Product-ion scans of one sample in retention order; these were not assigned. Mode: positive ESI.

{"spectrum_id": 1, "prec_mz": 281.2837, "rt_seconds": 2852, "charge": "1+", "moz": [54.9010,56.9270,58.9880,67.0030,69.0340,71.0131,73.0300,81.0850,83.0111,85.0480,91.0200,95.0970,97.0140,123.0950,137.1410,149.0530,149.9901,151.0480,179.0191,193.1480,221.1281,224.9890,239.1111,253.2701,263.2471,264.9900,266.9531,268.8170], "i": [326,839,145,323,329,466,635,394,222,241,352,546,193,326,263,282,277,650,154,371,209,160,207,162,229,774,999,150]}

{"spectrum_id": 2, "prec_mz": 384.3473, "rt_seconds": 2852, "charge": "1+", "moz": [56.9380,58.9690,81.0721,83.0390,85.0630,88.0130,95.1011,100.0890,102.0660,107.0250,111.0560,115.0470,116.9880,123.1130,126.0660,144.9381,175.1300,198.0580,202.1340,205.1081,212.9271,265.1221,303.3430,321.3570,328.1991,356.7550,366.2570,367.1851], "i": [77,173,31,28,36,47,26,24,79,21,50,21,69,33,20,21,35,24,23,26,20,24,27,34,36,999,27,29]}

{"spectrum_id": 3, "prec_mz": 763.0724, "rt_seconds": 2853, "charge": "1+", "moz": [87.9800,103.1400,124.9330,184.0951,185.2200,286.1880,299.9960,301.1670,301.9790,331.9010,356.8600,469.6550,482.6841,503.2250,509.6610,529.6770,537.6780,547.1280,572.5801,576.0381,585.0470,612.0240,619.7391,620.2980,622.2961,663.1390,745.4490,746.2820], "i": [837,370,140,617,135,999,128,209,135,138,211,179,234,155,139,166,180,156,130,159,122,187,210,158,140,167,188,145]}

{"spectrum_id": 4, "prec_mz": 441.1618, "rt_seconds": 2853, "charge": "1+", "moz": [56.9581,80.9710,82.9490,88.1040,95.0000,97.1361,98.9881,101.0820,110.9061,120.9020,159.0041,179.8250,181.0490,295.0651,301.8550,324.9810,352.0851,357.0881,370.9351,381.2710,398.9880,423.4101], "i": [23,34,34,20,31,26,999,31,26,22,80,29,24,22,21,22,352,101,57,80,47,30]}

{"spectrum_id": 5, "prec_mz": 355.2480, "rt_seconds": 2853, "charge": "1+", "moz": [56.9450,71.0890,73.1070,83.0170,91.0851,95.0810,109.0870,123.0830,147.0631,149.0610,151.0340,161.0750,165.1071,175.1480,193.1470,197.1450,221.1470,231.1080,249.0471,257.2130,267.1270,268.9080,277.0740,284.8500,285.1711,295.2891,313.1060,337.1970], "i": [323,36,999,40,906,72,46,53,40,65,77,40,112,43,38,51,41,95,189,35,228,243,87,801,659,42,44,57]}

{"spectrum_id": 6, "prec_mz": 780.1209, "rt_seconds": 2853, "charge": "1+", "moz": [88.0570,146.9511,183.8360,184.1980,228.2120,400.3581,414.7810,430.7140,466.7240,467.0560,472.6920,508.8330,509.2691,523.8610,540.8101,550.9240,575.4960,575.9821,582.5811,582.9130,593.0101,597.5341,598.0440,609.9810,650.7720,721.2460,721.7380,759.2700], "i": [999,234,133,965,105,71,64,63,157,114,73,268,137,534,71,590,283,87,66,461,79,732,73,66,84,61,173,101]}

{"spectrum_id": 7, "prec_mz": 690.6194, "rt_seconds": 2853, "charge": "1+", "moz": [68.9800,81.1051,82.9380,107.0170,109.0030,133.0501,135.0491,146.9821,149.1440,161.1080,175.1680,183.9930,203.1440,215.1300,217.0641,233.1560,235.0720,243.2330,247.1040,257.1461,287.2971,355.1920,369.1090,369.4550,380.7070,522.0640,570.3580,598.9630], "i": [43,29,27,38,60,54,61,107,80,199,41,83,68,37,27,43,33,91,69,89,50,34,36,999,46,33,47,29]}

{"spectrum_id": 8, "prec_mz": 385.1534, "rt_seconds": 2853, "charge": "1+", "moz": [72.9501,74.0390,91.0011,149.0570,150.0921,151.0190,166.9951,169.0830,221.2100,222.0620,223.1050,224.9630,226.0460,227.0890,229.0900,239.0500,239.8151,241.0130,283.1060,296.8370,297.2100,298.1050,298.8770,299.1910,300.9390,341.3350,358.8280,369.3360], "i": [181,114,237,306,59,92,155,67,188,76,259,518,234,999,74,328,69,214,142,128,119,169,133,151,317,80,353,81]}

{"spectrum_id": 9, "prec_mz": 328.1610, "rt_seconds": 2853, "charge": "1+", "moz": [57.0150,69.0390,70.9661,73.0710,83.0840,88.1130,91.0470,98.9130,102.1111,111.0980,152.0610,152.8861,154.0610,221.0350,221.8400,225.0520,227.0370,229.0171,230.1250,233.0260,234.0111,238.0170,238.9801,240.0751,244.0780,246.8481,251.8571,310.0000], "i": [73,63,73,140,38,76,79,179,140,32,27,42,52,736,28,322,40,44,36,56,28,39,999,40,56,38,33,55]}

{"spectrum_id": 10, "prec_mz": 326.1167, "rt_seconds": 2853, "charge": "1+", "moz": [56.9630,58.9160,71.0220,85.1061,85.9860,88.0740,89.0360,95.0751,97.0871,99.0911,117.0650,121.0711,124.1641,135.9540,142.1760,147.0041,165.1241,175.1981,183.1300,219.0570,222.2031,227.8770,241.9491,284.0400,308.3440,309.1710], "i": [149,361,76,22,20,107,23,38,21,30,55,131,20,20,21,27,30,58,57,38,22,55,999,81,40,21]}

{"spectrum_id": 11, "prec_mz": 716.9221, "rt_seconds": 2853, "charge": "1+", "moz": [357.6611,384.7330,385.6870,400.7300,425.9950,426.8260,427.9430,442.6900,468.8221,469.8730,483.8181,484.7100,485.1251,494.7120,510.6910,512.0640,514.8180,515.8771,523.0200,526.7410,537.9750,543.8281,550.9620,565.9991,579.8760,580.3871,592.9400,606.9960], "i": [284,339,658,246,161,318,462,399,176,827,272,278,143,138,141,999,154,610,199,130,186,397,162,145,673,195,325,687]}

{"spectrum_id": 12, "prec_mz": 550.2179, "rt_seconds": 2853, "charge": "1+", "moz": [149.0310,221.0880,222.1100,223.1841,224.0230,225.0810,225.9040,227.0410,227.9501,239.0730,240.1450,241.1140,242.0510,297.1310,298.0810,298.9791,300.0581,301.0560,302.1390,355.9940,356.7401,372.0590,383.9340,384.8020,398.7061,426.7401,468.8760,510.9211], "i": [28,47,36,50,34,31,21,53,22,77,73,70,20,23,21,31,29,21,26,27,317,34,32,999,30,523,421,149]}

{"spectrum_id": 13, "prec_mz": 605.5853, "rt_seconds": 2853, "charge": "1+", "moz": [66.9140,69.0710,80.9881,83.0311,95.0200,97.0640,109.0130,111.1480,121.0550,123.0700,149.0870,267.0800,299.3200,313.1080,346.2921,346.7010,415.0731,415.9160,454.6660,472.7810,499.7230,514.8380,522.0010,567.3500,570.3951,570.7120,571.5480,587.6310], "i": [126,62,424,264,272,167,204,187,69,95,102,93,823,76,999,125,72,83,64,105,84,105,164,78,390,351,75,71]}

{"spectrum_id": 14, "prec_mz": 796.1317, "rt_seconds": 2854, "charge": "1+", "moz": [102.1140,184.0240,202.1061,387.7520,428.9980,442.7461,457.8690,458.9240,462.3200,487.2090,511.1760,512.7891,523.2730,528.0671,530.9601,552.6640,553.7311,554.8610,555.2590,559.7100,587.1010,660.8101,744.9551,779.8951], "i": [999,144,21,22,31,23,25,43,23,21,38,45,23,58,22,30,54,132,21,21,45,20,21,21]}

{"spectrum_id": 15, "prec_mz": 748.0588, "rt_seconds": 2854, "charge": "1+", "moz": [88.0441,102.1411,183.9550,398.7200,426.1420,440.8430,454.8981,456.2810,468.8351,473.7740,494.8980,496.8900,500.7521,515.9360,525.8750,542.6200,550.9690,571.8420,618.7510,624.5041,624.9430,645.7940,681.3280,688.0350,705.8330,706.1800,720.9390,748.0530], "i": [999,280,83,51,61,103,44,39,55,58,57,56,64,53,42,49,85,46,75,74,119,52,45,68,43,67,40,43]}

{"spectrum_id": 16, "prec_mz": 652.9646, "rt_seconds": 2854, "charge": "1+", "moz": [233.1400,387.6950,397.8590,403.4740,425.6821,429.7050,440.7671,444.1160,444.4341,444.9881,469.8801,471.8520,486.8860,489.8710,505.0391,512.0710,513.1120,513.8311,517.8330,527.7970,528.9290,529.3750,545.8540,556.0020,560.6860,587.9761,600.1270,628.1570], "i": [74,66,109,61,103,94,58,90,56,115,64,411,267,59,85,55,73,302,59,64,129,53,118,999,68,325,76,81]}

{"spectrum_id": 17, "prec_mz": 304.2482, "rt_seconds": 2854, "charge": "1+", "moz": [54.9690,57.0440,69.0490,73.9670,80.9310,83.1030,84.9660,87.9821,88.9580,90.9241,95.0030,99.0831,101.0250,102.0720,107.0990,108.1491,111.1120,113.0301,134.0730,148.0700,163.1320,174.0100,199.1181,205.9920,214.9371,215.9200,286.2090,287.2101], "i": [73,29,493,34,41,42,35,103,23,24,63,147,32,52,34,21,999,184,23,25,40,22,108,22,76,22,21,60]}

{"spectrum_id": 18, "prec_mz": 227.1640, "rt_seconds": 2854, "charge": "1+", "moz": [55.0351,57.0041,72.9481,83.0611,100.1080,107.1020,121.0920,209.1430], "i": [999,27,215,467,30,20,21,23]}

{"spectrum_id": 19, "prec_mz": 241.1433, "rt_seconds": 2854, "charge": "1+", "moz": [54.9630,56.9940,66.9670,68.9761,71.0101,73.0850,81.1111,83.0471,85.0940,91.1290,95.0910,100.0460,105.1001,108.9781,113.9380,121.0870,123.1010,125.1451,127.0841,131.1340,137.1730,149.0301,157.1000,167.1270,185.0721,195.0841,213.1420,223.1471], "i": [579,999,183,718,197,183,341,943,237,250,287,199,526,309,339,399,257,234,196,233,179,245,317,196,492,287,258,570]}

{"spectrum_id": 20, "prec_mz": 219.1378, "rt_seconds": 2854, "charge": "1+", "moz": [44.9380,54.9970,100.0980,101.0980,110.9550,112.0130,129.0150,130.0860,155.0220,155.9290,174.0760], "i": [50,32,999,28,46,54,26,20,39,136,62]}

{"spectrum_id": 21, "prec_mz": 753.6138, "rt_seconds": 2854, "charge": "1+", "moz": [86.1011,184.1200,185.0330,186.1840,283.1011,382.9180,424.8750,440.4580,466.7870,508.6760,550.9060,551.8990,570.4580], "i": [34,999,255,93,23,34,41,23,41,32,133,20,63]}

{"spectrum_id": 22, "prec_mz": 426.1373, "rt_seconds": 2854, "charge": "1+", "moz": [58.9490,69.0390,85.0520,101.0790,170.0770,202.1751,211.1151,228.9220,271.0160,289.1600,302.9510,323.9061,348.9980,355.1671,355.7711,356.3910,356.7541,357.8670,366.1480,368.4361,370.0030,381.9100,383.4230,383.8380,384.3911,397.7291,399.4750,409.1060], "i": [125,30,32,280,25,25,27,582,643,30,27,26,285,50,999,42,71,42,28,30,26,59,91,123,51,35,39,51]}

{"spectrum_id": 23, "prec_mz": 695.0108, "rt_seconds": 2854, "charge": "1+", "moz": [73.0450,91.0230,148.9211,167.0681,221.0331,225.1100,226.9930,239.1281,280.8671,295.1100,299.0800,313.0960,354.9341,368.9360,369.2900,387.0330,387.8540,402.7721,428.8950,471.7461,486.5431,512.9600,513.9640,528.9980,554.9431,555.5601,555.9690,587.9280], "i": [63,43,299,209,667,607,52,999,88,779,594,75,36,118,271,61,147,60,38,100,36,37,84,85,37,44,241,55]}

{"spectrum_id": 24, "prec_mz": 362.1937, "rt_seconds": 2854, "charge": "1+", "moz": [56.9190,73.0140,81.0141,88.1061,99.0030,106.9400,128.9270,130.0181,138.0510,142.0391,166.0190,176.9730,220.0270,220.9051,226.7530,227.0990,228.9430,249.9130,253.0610,259.8650,261.9210,267.8880,271.9011,305.3250,316.0610,327.1310,333.9111,345.1100], "i": [722,178,314,999,703,116,380,410,184,428,247,131,290,455,151,309,198,275,168,146,222,124,311,149,264,312,758,439]}

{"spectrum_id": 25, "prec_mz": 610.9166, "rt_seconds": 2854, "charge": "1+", "moz": [72.9590,150.0151,221.1161,221.9260,239.1670,239.9711,284.8230,285.2330,285.8120,286.1410,299.0100,300.0670,355.0630,356.0471,356.7470,371.1430,378.8410,384.9881,401.2751,416.2200,420.0421,420.7700,426.7621,441.4841,468.7310,514.5570,520.9800,542.9380], "i": [99,38,156,55,174,80,143,44,45,128,131,175,655,999,43,57,51,68,44,94,116,66,99,61,59,58,39,44]}

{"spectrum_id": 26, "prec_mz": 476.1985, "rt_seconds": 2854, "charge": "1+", "moz": [88.0760,141.9960,149.1020,149.8371,166.9220,169.1530,221.1751,221.9661,224.2170,225.1320,226.0671,226.9810,227.9870,239.0401,240.1120,240.9030,242.0951,284.9241,296.9441,298.2300,298.8141,299.2140,300.0090,301.0280,302.0000,370.2671,371.1001,372.1110], "i": [511,999,154,86,86,83,124,69,62,102,137,188,94,80,130,185,114,119,74,172,88,106,144,63,98,62,83,284]}

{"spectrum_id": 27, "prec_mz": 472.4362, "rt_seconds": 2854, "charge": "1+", "moz": [71.0770,86.9600,88.1020,102.1410,102.9360,134.8781,139.8780,159.0670,167.0701,203.1870,231.0991,255.7731,269.7531,341.1590,356.7080,357.6970,361.1111,369.1660,372.0191,374.8840,384.3591,384.9021,386.8540,402.6620,419.0340,430.9531,455.3641,472.4330], "i": [44,55,751,999,70,74,89,45,65,51,315,93,75,55,667,68,69,80,51,219,212,239,50,57,47,53,61,296]}

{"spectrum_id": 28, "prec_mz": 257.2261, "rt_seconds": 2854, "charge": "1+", "moz": [55.0590,56.9560,69.0750,71.0880,81.0670,85.0690,87.9680,89.0080,92.9871,95.0560,97.0520,99.0111,104.9190,108.0800,109.0500,121.1430,133.0090,141.0850,142.0880,159.0370,161.0350,171.0921,175.0530,183.2280,201.1471,211.0220,215.0881,239.1920], "i": [387,999,216,404,251,242,141,140,173,350,172,326,157,193,271,165,161,139,514,296,158,152,148,293,215,341,271,205]}

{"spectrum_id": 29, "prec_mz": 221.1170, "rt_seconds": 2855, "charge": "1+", "moz": [45.9160,56.9421,58.9171,62.9590,73.0001,74.0490,74.9971,79.9920,81.0850,87.0610,88.0510,90.9550,91.9940,95.0540,95.9360,106.0510,116.0731,120.1231,137.9070,159.9880,162.0691,163.9041,166.1030,176.1390,179.9761,193.9000,204.0290,207.0641], "i": [37,71,30,23,999,588,32,21,24,82,119,962,610,36,30,29,35,26,58,51,35,31,117,26,132,35,31,38]}

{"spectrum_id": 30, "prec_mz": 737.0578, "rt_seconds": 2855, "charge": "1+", "moz": [74.0700,103.0120,356.3091,356.8450,371.7630,384.7241,385.2680,400.8170,426.7990,441.8490,468.8530,482.9320,483.8430,509.9880,510.8400,525.7620,526.1561,529.9410,552.9050,553.3660,557.6810,583.3281,584.8651,585.2281,619.4401,619.9410,659.0071,718.9340], "i": [250,285,111,145,107,279,107,102,463,152,403,115,168,105,680,237,237,187,999,134,137,129,177,233,173,185,675,137]}

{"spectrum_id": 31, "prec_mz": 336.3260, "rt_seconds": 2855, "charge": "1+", "moz": [54.9880,69.1010,80.9691,86.0211,88.0841,88.9500,95.0800,102.0320,115.1020,121.0710,122.9290,132.8690,145.1621,148.8121,150.0760,151.0850,167.0780,171.0111,179.1341,219.0640,223.1541,227.2610,266.0900,291.0161,293.9800,301.2721,318.1841,319.1971], "i": [297,262,884,272,999,307,780,651,250,223,177,337,420,379,619,185,204,233,252,226,187,181,395,201,376,377,533,464]}

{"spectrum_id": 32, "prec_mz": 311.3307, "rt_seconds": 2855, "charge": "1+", "moz": [54.9651,56.9721,58.9040,69.0650,71.0451,72.9461,81.0680,83.0750,85.1171,91.0360,95.0550,97.0650,101.0480,109.0570,110.9710,122.9731,139.0201,163.0300,221.1541,225.0300,226.9700,239.0730,293.1770], "i": [27,136,55,51,72,210,26,56,73,228,28,34,44,21,22,24,20,23,827,362,65,999,24]}

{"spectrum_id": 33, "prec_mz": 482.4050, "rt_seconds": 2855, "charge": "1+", "moz": [56.8910,74.0680,89.0870,97.0090,100.1340,101.0060,133.0240,142.0431,212.9320,225.1021,255.0480,283.2400,284.2100,313.0520,354.8090,355.1750,356.0110,356.7901,371.0930,381.2191,397.3310,398.2851,398.9380,421.6991,426.9711,429.4730,440.2960,464.4710], "i": [269,132,999,286,275,185,612,621,176,276,130,973,132,151,340,160,134,119,531,111,139,338,218,137,139,203,241,122]}

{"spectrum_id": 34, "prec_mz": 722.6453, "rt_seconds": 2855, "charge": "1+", "moz": [74.0021,88.1130,124.0810,146.8850,184.0770,184.9840,222.2020,241.1960,278.9070,308.9360,362.4371,413.3410,439.2600,451.4550,462.6920,470.8520,471.7550,500.1210,501.8251,528.6700,538.6120,553.8120,576.6550,590.8590,598.6540,621.8710,651.6130,668.9051], "i": [794,999,67,265,240,70,95,97,156,97,104,110,140,97,71,127,65,69,94,81,92,95,112,109,510,126,75,79]}

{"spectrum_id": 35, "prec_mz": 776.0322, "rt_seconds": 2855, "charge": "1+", "moz": [102.0981,356.8260,384.9360,399.6690,400.6630,425.8800,426.8190,441.7281,442.7570,467.7080,468.9070,483.7320,495.7980,510.1100,510.9250,514.9041,515.8320,525.9220,527.0330,537.7930,542.9280,551.8900,552.9560,564.8600,578.9120,591.9330,606.0101,715.9951], "i": [55,161,360,132,135,57,566,209,93,54,616,172,90,52,999,498,147,73,176,150,473,62,160,129,230,153,474,566]}

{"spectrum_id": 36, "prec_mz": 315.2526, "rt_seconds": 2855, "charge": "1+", "moz": [54.8970,57.0090,68.9410,71.0011,81.0141,82.0590,84.9300,91.0080,92.0751,93.0470,95.0590,97.0971,111.0650,121.1150,131.0850,139.0451,147.0300,149.0050,149.9240,150.9390,157.0150,158.9990,185.1750,187.0860,203.1490,225.0850,226.0750,227.1421], "i": [596,492,167,386,579,186,112,750,405,142,83,235,203,644,71,999,148,707,218,221,87,177,297,80,986,330,831,94]}

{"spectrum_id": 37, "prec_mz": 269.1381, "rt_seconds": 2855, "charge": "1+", "moz": [54.9040,57.0470,67.0620,69.0501,71.0950,72.0690,80.9760,84.9871,89.0770,95.0290,97.0620,99.0790,100.0191,109.0370,123.1450,136.0480,143.0350,153.8510,156.1061,158.1281,167.9731,196.8471,211.1740,228.1310,235.2891,242.1490,252.0941,253.1471], "i": [405,256,34,59,99,79,60,64,44,36,103,999,495,47,62,50,51,47,36,107,78,34,44,259,41,52,111,64]}

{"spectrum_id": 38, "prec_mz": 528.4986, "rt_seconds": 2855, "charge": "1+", "moz": [86.1040,88.0601,102.1111,103.0721,104.0940,145.1551,184.0271,379.1290,399.7121,469.1941,487.3020,511.3900], "i": [47,56,999,255,447,30,662,31,22,26,24,157]}

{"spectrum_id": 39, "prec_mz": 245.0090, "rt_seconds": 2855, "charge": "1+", "moz": [54.9880,55.9000,56.9771,67.0160,69.0550,72.9740,83.1130,84.1210,92.9561,99.0760,111.0641,113.0810,118.9320,123.1230,132.9911,144.9830,147.1361,153.0010,161.0260,162.9091,170.9120,173.1130,175.0910,185.2151,189.2031,203.2230,216.9630,226.9660], "i": [999,198,329,240,338,380,910,597,156,869,372,220,572,147,207,569,210,184,571,720,148,190,186,258,265,180,668,240]}

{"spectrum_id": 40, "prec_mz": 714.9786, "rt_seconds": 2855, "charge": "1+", "moz": [355.7870,383.7800,398.7550,399.8451,424.6780,425.7630,439.8340,440.6880,441.7000,466.8521,467.8531,471.8440,482.9170,509.9481,513.8641,514.7850,535.8080,536.7280,541.8860,548.9700,550.8281,562.9171,563.8710,577.9091,578.2620,590.9500,604.9030,605.2670], "i": [495,999,215,122,135,848,134,365,111,165,742,154,219,953,644,167,149,132,320,104,111,190,242,516,110,201,429,123]}

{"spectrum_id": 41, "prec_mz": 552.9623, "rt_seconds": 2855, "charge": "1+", "moz": [221.0350,222.9791,239.1091,240.0271,241.2470,356.9600,383.6540,384.7770,426.8690,468.9040,510.9910,552.9551], "i": [41,24,34,35,30,100,47,999,624,388,173,56]}

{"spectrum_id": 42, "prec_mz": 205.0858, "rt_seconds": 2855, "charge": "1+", "moz": [54.9230,56.9760,58.9480,88.0390,94.9150,96.9841,106.0991,115.0580,118.9510,121.0290,122.0870,124.0031,131.1300,131.8980,132.9360,134.8750,135.9000,143.8110,146.0401,149.1371,149.8560,159.8821,160.9770,163.9171,165.1070,177.8630,188.0650,191.1021], "i": [257,344,170,369,185,441,236,246,977,226,805,293,220,210,556,196,280,180,512,585,999,308,343,358,187,474,691,373]}

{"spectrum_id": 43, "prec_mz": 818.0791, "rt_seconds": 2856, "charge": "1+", "moz": [184.9600,355.0500,356.7070,419.8320,426.2820,426.8730,427.1850,429.0570,456.6790,469.0130,484.9610,495.7690,508.2200,510.9180,521.0001,523.3751,526.0300,526.8411,545.4480,552.0700,552.9470,553.5190,557.7021,583.9321,585.0310,618.0490,664.2810,758.0510], "i": [203,236,489,162,241,735,186,233,232,332,212,435,170,366,204,221,693,500,234,194,999,378,181,188,567,157,145,420]}

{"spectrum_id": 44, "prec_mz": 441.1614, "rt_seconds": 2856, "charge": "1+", "moz": [56.9610,59.0020,60.0220,81.0261,99.0900,100.0510,117.1541,159.1160,180.9551,216.0870,231.9081,265.1150,281.0190,311.9130,325.0610,351.7130,353.0000,353.3280,356.9360,358.0561,367.4211,371.8940,372.2250,375.6840,399.9760,403.7031,404.0400,414.2261], "i": [83,408,134,51,999,561,58,79,63,79,57,111,54,78,49,102,287,281,65,143,91,303,149,71,264,88,61,52]}

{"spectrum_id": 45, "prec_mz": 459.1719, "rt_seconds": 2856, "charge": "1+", "moz": [72.9930,73.9990,91.0490,101.8840,149.0100,150.0460,159.0430,166.9810,167.9760,221.0870,222.1390,224.9720,226.0360,228.0670,239.0650,240.1390,280.9630,296.1250,299.0500,299.3730,300.0100,355.7811,359.7610,369.1271,383.3900,424.1130,442.1620,456.8010], "i": [303,97,259,85,798,396,415,555,333,544,560,999,624,173,835,314,191,185,355,333,973,81,110,99,251,123,98,233]}

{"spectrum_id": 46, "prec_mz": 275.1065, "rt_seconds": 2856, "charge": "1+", "moz": [44.9071,56.9670,68.9640,71.0820,86.9770,89.1030,93.0390,105.0210,109.0380,111.1130,121.1160,123.0930,133.0061,135.0860,146.8161,149.1250,161.0640,164.8961,187.0271,197.0530,201.1360,205.1881,215.0060,217.1650,219.1751,229.1040,247.2640,257.1071], "i": [83,269,161,145,73,69,99,999,160,139,120,122,165,242,230,239,82,106,70,585,130,84,110,135,78,73,97,173]}

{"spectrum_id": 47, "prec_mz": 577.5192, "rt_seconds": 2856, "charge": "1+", "moz": [66.9881,69.0370,70.9820,80.9511,83.0640,85.0561,95.0980,97.1080,102.0230,107.0500,109.0800,110.9280,121.0870,123.0850,135.1050,137.1191,149.1000,158.9800,220.0480,221.1400,239.1440,244.7600,247.1721,265.2950,313.0970,493.9950,523.6830,559.7220], "i": [538,491,999,800,938,558,994,968,314,146,905,97,171,444,654,259,552,92,99,186,540,99,352,646,198,119,169,118]}

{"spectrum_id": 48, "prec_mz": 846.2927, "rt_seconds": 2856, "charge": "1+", "moz": [91.0050,148.9320,167.1691,183.9450,221.0840,225.0730,239.0300,245.2291,266.7600,273.1620,295.1030,299.0090,299.3340,313.0380,340.2090,368.9890,385.1110,411.0881,442.1180,443.9170,547.8040,552.4640,573.5390,575.4780,588.1000,599.4660,601.8470,630.4160], "i": [310,280,217,131,906,999,623,126,179,129,366,275,237,121,115,386,119,122,134,115,149,146,259,167,147,203,267,206]}

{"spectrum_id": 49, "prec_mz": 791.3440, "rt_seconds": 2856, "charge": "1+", "moz": [84.9771,86.1020,121.1040,184.0930,185.2301,264.2650,314.3140,314.9561,315.2840,315.6781,377.0260,402.0620,465.0251,478.8150,500.1740,513.9310,519.5550,548.7371,553.8430,558.1750,651.5920,652.1570,713.5010,754.5340,758.2060,774.3300,775.2051,775.7131], "i": [39,73,153,999,56,33,387,45,367,45,42,52,52,36,54,52,37,81,46,38,67,34,54,40,45,63,115,77]}

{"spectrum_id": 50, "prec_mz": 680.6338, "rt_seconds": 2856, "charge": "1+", "moz": [81.0841,146.9870,252.1270,312.1601,327.2770,355.3061,369.3770,388.6520,403.4340,430.7450,439.0820,455.0910,472.3650,473.3761,475.7810,495.2780,513.9900,514.9620,551.2300,555.8050,557.0950,567.3150,606.7050,607.4780,620.7480,644.8360,662.6171,663.4750], "i": [118,82,86,529,124,110,88,211,127,305,89,117,125,102,100,571,103,273,742,107,229,95,117,999,79,85,289,468]}

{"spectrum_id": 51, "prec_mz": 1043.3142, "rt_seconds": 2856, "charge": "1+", "moz": [355.3311,356.9160,384.2760,385.0110,399.4860,400.0251,423.8420,426.3331,426.8560,441.7000,456.7691,468.8380,474.8720,482.8430,483.8560,498.5300,510.1200,510.9480,518.9390,525.9380,552.0340,552.9300,558.1300,585.0470,585.4910,651.0261,727.6400,942.7980], "i": [141,278,108,202,100,215,118,146,689,120,123,673,119,114,94,125,154,826,97,250,203,999,132,340,134,100,93,156]}

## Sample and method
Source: Homo sapiens
Acquired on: Orbitrap Eclipse
Study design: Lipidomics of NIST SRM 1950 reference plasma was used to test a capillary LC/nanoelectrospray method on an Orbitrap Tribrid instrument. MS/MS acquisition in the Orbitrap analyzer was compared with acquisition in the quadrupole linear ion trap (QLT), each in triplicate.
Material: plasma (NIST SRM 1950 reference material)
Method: MS/MS in quadrupole linear ion trap
Study: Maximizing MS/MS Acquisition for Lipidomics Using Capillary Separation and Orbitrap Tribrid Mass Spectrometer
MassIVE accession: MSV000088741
